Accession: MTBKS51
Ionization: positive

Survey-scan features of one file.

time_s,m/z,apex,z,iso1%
42,146.166,2.0e2,-,-
43,110.003,7.2e2,-,-
43,112.008,2.7e2,-,-
43,128.021,1.7e2,-,-
43,223.988,3.3e2,-,-
43,111.012,2.7e2,-,-
43,200.973,2.6e2,-,-
43,182.963,1.9e2,-,-
44,114.102,3.0e2,-,-
44,131.129,2.8e2,1,14
45,116.070,3.4e2,-,-
46,542.718,8.4e2,-,-
46,458.760,6.6e2,-,-
46,544.717,5.5e2,-,-
46,460.760,3.4e2,-,-
46,376.926,2.9e2,-,-
47,290.844,2.2e3,-,-
47,800.546,4.7e2,-,-
47,208.886,4.5e2,-,-
47,968.463,2.0e2,1,46
47,206.882,1.5e3,-,-
47,122.924,1.1e3,-,-
47,380.758,1.0e3,-,-
47,292.845,7.8e2,-,-
47,716.592,7.5e2,-,-
47,634.633,6.0e2,-,-
47,548.679,5.8e2,-,-
47,718.588,5.8e2,-,-
47,806.511,5.5e2,-,-
47,890.471,3.9e2,-,-
47,550.674,3.0e2,-,-
47,980.398,2.4e2,-,-
47,124.924,2.0e2,-,-
48,334.990,2.7e2,-,-
49,251.027,1.9e3,-,-
49,208.972,8.7e2,-,-
49,253.031,3.8e2,-,-
49,418.947,2.8e2,-,-
49,210.974,1.7e2,-,-
49,213.073,1.3e3,-,-
49,196.049,2.3e2,-,-
49,222.030,1.6e2,-,-
50,296.064,6.0e2,-,-
50,176.124,4.4e2,-,-
50,185.033,8.1e2,-,-
50,240.867,2.0e2,-,-
51,104.100,6.7e2,-,-
51,147.074,5.7e2,-,-
51,258.109,3.4e2,-,-
51,174.895,2.3e2,-,-
52,214.060,2.3e2,-,-
52,159.078,2.1e2,-,-
53,455.106,5.4e2,-,-
54,353.079,3.4e2,-,-
55,323.071,3.8e2,-,-
55,458.176,8.2e2,1,28
55,116.385,5.5e2,-,-
55,117.071,3.8e2,-,-
56,382.073,7.0e2,-,-
56,383.075,5.2e2,-,-
56,148.062,2.9e2,-,-
56,783.193,2.8e2,-,-
56,448.159,1.7e2,-,-
56,543.118,9.1e2,-,-
56,664.101,4.4e2,1,28
57,263.012,5.8e2,-,-
58,130.084,2.4e2,1,15
61,435.945,2.2e2,1,16
69,318.036,4.3e2,1,16
78,118.087,1.9e2,-,-
79,130.085,3.6e2,-,-
80,280.081,1.5e2,1,18
87,179.049,3.0e2,1,9
87,705.062,1.9e2,-,-
88,308.074,2.0e3,-,-
88,309.092,5.5e2,-,-
88,310.087,3.1e2,1,16
88,974.177,2.9e2,1,45
89,482.098,1.9e2,1,20
95,677.055,1.8e2,1,31
96,280.082,7.6e2,1,13
96,639.101,4.5e2,1,28
96,693.019,1.7e2,1,33
96,118.030,1.1e3,1,10
96,360.036,2.7e2,1,16
97,1052.040,1.8e2,1,52
98,333.999,2.0e2,-,-
99,332.993,2.3e2,-,-
110,332.129,3.6e2,-,-
112,308.081,2.6e2,-,-
113,307.072,9.1e2,2,26
113,613.142,7.7e2,1,26
113,484.104,3.6e2,1,18
113,355.070,1.6e2,1,18
113,182.080,2.7e2,-,-
113,165.054,1.7e2,-,-
118,132.100,3.6e2,1,9
120,121.064,2.6e2,1,15
122,147.046,3.9e2,-,-
123,132.100,3.8e2,1,9
130,180.088,1.9e2,-,-
131,124.040,1.5e2,-,-
138,538.112,7.4e2,1,25
144,209.044,2.2e2,-,-
145,210.073,6.2e2,-,-
145,164.071,2.1e2,-,-
152,310.074,2.0e2,-,-
153,240.045,7.1e2,-,-
154,166.084,5.7e2,-,-
158,384.110,2.0e2,-,-
162,220.115,2.2e2,-,-
164,125.023,2.8e2,1,8
169,188.110,1.6e2,-,-
174,192.141,3.1e2,-,-
187,392.141,2.2e2,-,-
192,191.033,3.0e2,-,-
192,193.049,1.6e2,-,-
193,188.069,4.5e2,1,17
193,205.097,2.5e2,1,15
200,862.192,7.6e2,1,40
200,907.243,5.9e2,1,44
200,548.022,3.1e2,1,21
200,494.105,2.6e2,-,-
200,414.147,2.4e3,-,-
200,207.056,8.2e2,-,-
200,415.159,6.5e2,-,-
200,369.104,4.7e2,1,22
200,416.154,3.8e2,1,24
200,381.134,3.5e2,-,-
200,254.105,3.3e2,1,15
200,130.065,2.9e2,1,12
201,467.062,1.8e2,1,32
202,193.048,1.8e2,-,-
204,440.031,1.7e2,-,-
205,207.062,5.6e2,-,-
205,225.074,3.1e2,-,-
205,404.147,2.0e2,1,21
209,249.085,1.7e2,-,-
220,369.111,2.0e2,-,-
224,741.200,9.6e2,1,40
224,595.151,2.4e2,1,27
224,440.139,1.9e2,-,-
228,411.079,1.9e2,1,22
229,664.088,5.0e2,-,-
229,635.137,4.3e2,-,-
229,404.148,3.8e2,1,21
229,665.095,3.6e2,1,40
229,795.207,3.4e2,1,41
229,440.031,2.9e2,-,-
229,826.141,2.4e2,-,-
229,208.071,4.7e2,-,-
229,607.125,3.9e2,2,59
229,790.252,3.4e2,-,-
229,386.113,3.2e2,-,-
229,440.028,3.1e2,-,-
229,387.119,3.0e2,-,-
229,226.079,2.8e2,-,-
229,441.037,2.6e2,1,23
229,425.075,2.3e2,1,19
229,224.068,2.1e2,-,-
229,207.415,2.1e2,-,-
230,919.089,4.5e2,1,38
231,399.111,1.3e3,1,24
231,237.065,1.1e3,-,-
231,877.165,3.3e2,-,-
231,532.983,2.3e2,-,-
234,193.125,4.1e2,1,12
237,440.030,2.7e2,-,-
238,404.145,6.8e2,1,23
238,225.074,5.3e2,-,-
238,441.039,2.1e2,-,-
238,611.143,1.9e2,1,33
238,208.069,1.6e2,-,-
240,1257.302,1.7e2,1,66
241,207.137,2.5e2,-,-
249,354.111,1.5e2,-,-
249,1343.309,3.3e3,1,62
250,193.047,4.8e2,1,15
251,325.050,3.4e2,-,-
251,326.058,2.0e2,-,-
255,595.149,1.4e3,1,32
255,433.103,1.9e2,-,-
256,340.155,2.5e2,-,-
260,235.554,1.8e2,-,-
261,575.163,2.9e2,1,31
266,240.068,2.3e2,-,-
266,399.112,6.0e2,1,24
266,237.066,5.4e2,1,17
266,160.074,4.2e2,1,15
266,118.032,2.0e2,-,-
267,130.064,1.8e2,-,-
273,207.137,2.3e2,1,19
276,579.153,1.2e3,1,32
276,433.103,6.3e2,1,24
291,392.039,1.6e2,-,-
292,527.162,3.1e2,-,-
292,207.047,1.8e3,-,-
292,1075.127,1.4e3,1,49
292,1415.199,8.7e2,1,66
292,208.072,7.1e2,1,18
292,323.071,6.8e2,-,-
292,698.171,6.8e2,1,39
292,341.080,6.5e2,1,20
292,207.410,6.3e2,-,-
292,358.108,4.7e2,1,21
292,1074.122,4.1e2,-,-
292,681.141,3.7e2,1,33
292,703.126,3.3e2,1,40
292,679.129,3.3e2,1,57
292,207.288,2.3e2,-,-
292,1385.235,2.3e2,1,70
292,1414.197,1.7e2,-,-
292,383.102,1.7e2,-,-
292,700.136,1.7e2,-,-
293,647.104,2.3e3,1,35
293,340.071,9.5e2,-,-
293,1045.167,6.3e2,-,-
293,207.480,5.3e2,-,-
293,225.075,4.1e2,-,-
293,175.038,3.6e2,-,-
293,517.120,3.1e2,1,33
293,633.088,2.5e2,1,31
293,987.171,2.3e2,1,49
293,383.106,1.9e2,1,34
293,1019.193,1.6e2,-,-
293,512.193,1.6e2,-,-
295,436.172,2.4e2,1,18
296,561.146,2.8e2,1,29
296,365.164,1.8e2,-,-
297,436.018,2.3e2,1,21
297,379.037,2.1e2,-,-
297,207.052,1.5e3,-,-
297,735.062,1.0e3,1,39
297,358.106,8.5e2,1,19
297,705.104,4.8e2,1,32
297,734.057,4.6e2,-,-
297,394.999,3.3e2,-,-
297,325.052,2.7e2,-,-
297,207.416,2.0e2,-,-
297,363.063,1.7e2,1,18
297,719.085,1.7e2,-,-
298,435.014,3.6e2,-,-
298,719.075,1.7e2,-,-
298,365.040,1.7e2,-,-
301,1181.256,1.8e2,-,-
312,222.098,1.8e2,1,15
325,575.159,1.3e3,1,33
325,1202.356,1.8e2,1,57
325,592.167,1.6e2,1,56
326,592.161,1.6e2,1,57
341,202.125,3.5e2,1,15
343,777.310,2.8e2,1,49
344,369.109,8.0e2,1,22
344,592.161,1.9e2,1,33
353,218.102,2.1e2,1,16
353,422.119,1.9e2,1,21
353,236.108,1.3e3,-,-
353,398.157,1.1e3,1,23
353,451.067,5.1e2,1,33
353,875.253,4.1e2,1,38
353,532.029,3.3e2,1,26
353,138.127,2.9e2,1,12
353,238.111,2.0e2,1,11
353,422.114,1.8e2,1,22
353,414.151,1.6e2,-,-
354,237.115,2.7e2,-,-
355,202.125,1.6e2,-,-
380,543.194,2.6e2,1,28
514,158.962,2.8e2,-,-
531,675.247,1.6e2,1,59
536,387.168,1.8e3,-,-
536,404.199,4.2e2,1,23
536,790.352,3.0e2,1,46
536,105.070,2.6e2,1,10
536,388.176,5.5e2,1,20
536,474.237,1.9e2,-,-
537,418.213,3.4e2,1,30
870,452.407,1.6e2,-,-
882,637.286,1.7e2,-,-
893,270.277,1.5e2,1,22
896,282.275,6.4e2,1,26
897,454.421,1.8e2,-,-
897,478.430,1.7e2,-,-
901,452.409,1.6e2,-,-
903,986.573,1.7e2,1,64
904,620.247,1.5e3,-,-
905,478.432,1.7e2,-,-
905,1241.494,2.6e2,1,80
906,621.254,4.6e3,1,40
907,796.498,6.2e2,1,51
910,141.984,1.7e2,-,-
910,454.426,1.6e2,-,-
912,480.444,2.5e2,1,39
913,111.522,2.0e2,-,-
914,669.274,1.7e2,1,42
915,482.455,3.0e2,-,-
916,182.965,1.8e2,-,-
916,532.472,1.9e2,-,-
916,504.444,1.8e2,-,-
917,111.016,9.5e2,-,-
917,112.016,5.6e2,-,-
917,139.989,3.1e2,-,-
917,796.499,2.6e2,1,51
917,595.267,1.8e2,-,-
917,143.962,1.6e2,-,-
917,594.582,1.5e2,-,-
917,510.491,2.6e2,-,-
917,492.445,2.2e2,-,-
917,580.564,1.6e2,-,-
918,466.426,2.1e2,-,-
918,478.429,1.9e2,-,-
919,593.260,1.7e3,1,41
919,100.509,3.1e2,-,-
919,518.459,2.2e2,-,-
920,592.256,1.9e2,-,-
921,528.413,1.6e2,-,-
921,184.986,2.8e2,-,-
922,496.473,3.1e2,1,37
922,506.460,2.7e2,1,54
923,484.475,1.7e2,-,-
924,452.407,1.6e2,1,48
925,468.440,2.2e2,1,44
925,592.560,1.7e2,-,-
925,494.460,2.9e2,-,-
926,810.513,2.3e2,1,54
926,440.359,1.6e2,-,-
926,520.475,3.0e2,-,-
926,614.499,2.0e2,-,-
927,509.474,1.6e2,-,-
927,592.564,1.8e2,-,-
929,508.476,3.6e2,-,-
930,528.419,1.8e2,-,-
931,484.476,1.8e2,-,-
932,572.481,2.2e2,-,-
932,530.455,1.6e2,-,-
933,521.477,1.6e2,-,-
934,544.475,1.6e2,-,-
935,525.509,1.6e2,-,-
935,511.496,1.6e2,-,-
936,534.490,3.4e2,1,49
936,532.475,2.4e2,-,-
937,551.527,1.7e2,-,-
937,572.502,1.7e2,-,-
937,495.461,1.6e2,-,-
938,565.535,1.8e2,-,-
938,614.504,2.0e2,-,-
940,468.440,1.8e2,-,-
941,669.270,2.4e2,1,44
941,586.507,1.9e2,-,-
941,524.505,3.5e2,-,-
941,528.412,2.2e2,-,-
941,669.276,2.1e2,1,48
942,600.526,1.8e2,-,-
943,570.466,2.1e2,-,-
943,551.523,1.9e2,-,-
943,568.567,1.6e2,-,-
944,522.490,3.7e2,-,-
944,498.489,2.2e2,1,36
944,572.502,1.8e2,-,-
945,468.440,1.7e2,-,-
945,525.504,1.7e2,-,-
945,536.504,4.0e2,1,51
945,538.520,3.6e2,-,-
945,548.504,3.4e2,-,-
945,574.518,2.7e2,-,-
945,526.525,2.1e2,-,-
946,563.522,1.8e2,-,-
946,579.550,1.6e2,-,-
946,512.504,2.2e2,-,-
946,395.213,2.1e2,1,28
946,523.491,2.0e2,-,-
946,454.399,2.0e2,-,-
947,510.489,3.4e2,-,-
947,576.534,3.3e2,-,-
947,526.519,2.4e2,-,-
947,395.217,1.9e2,1,32
947,567.553,1.5e2,-,-
947,560.504,2.7e2,1,54
947,588.534,2.4e2,1,53
947,558.489,1.7e2,-,-
947,521.472,1.7e2,-,-
948,562.520,3.5e2,-,-
948,586.514,2.0e2,-,-
948,550.519,3.9e2,1,53
948,577.536,1.8e2,-,-
948,600.532,1.7e2,-,-
948,408.924,1.6e2,-,-
949,570.461,2.0e2,-,-
949,539.522,1.7e2,-,-
949,532.469,2.5e2,-,-
950,579.547,1.8e2,-,-
950,440.353,1.8e2,-,-
950,646.605,1.5e2,1,53
951,824.527,5.4e2,1,47
951,608.590,2.1e2,1,47
951,829.486,1.6e2,1,53
951,540.534,2.9e2,-,-
952,535.491,2.0e2,-,-
952,598.510,1.5e2,-,-
952,537.507,1.9e2,-,-
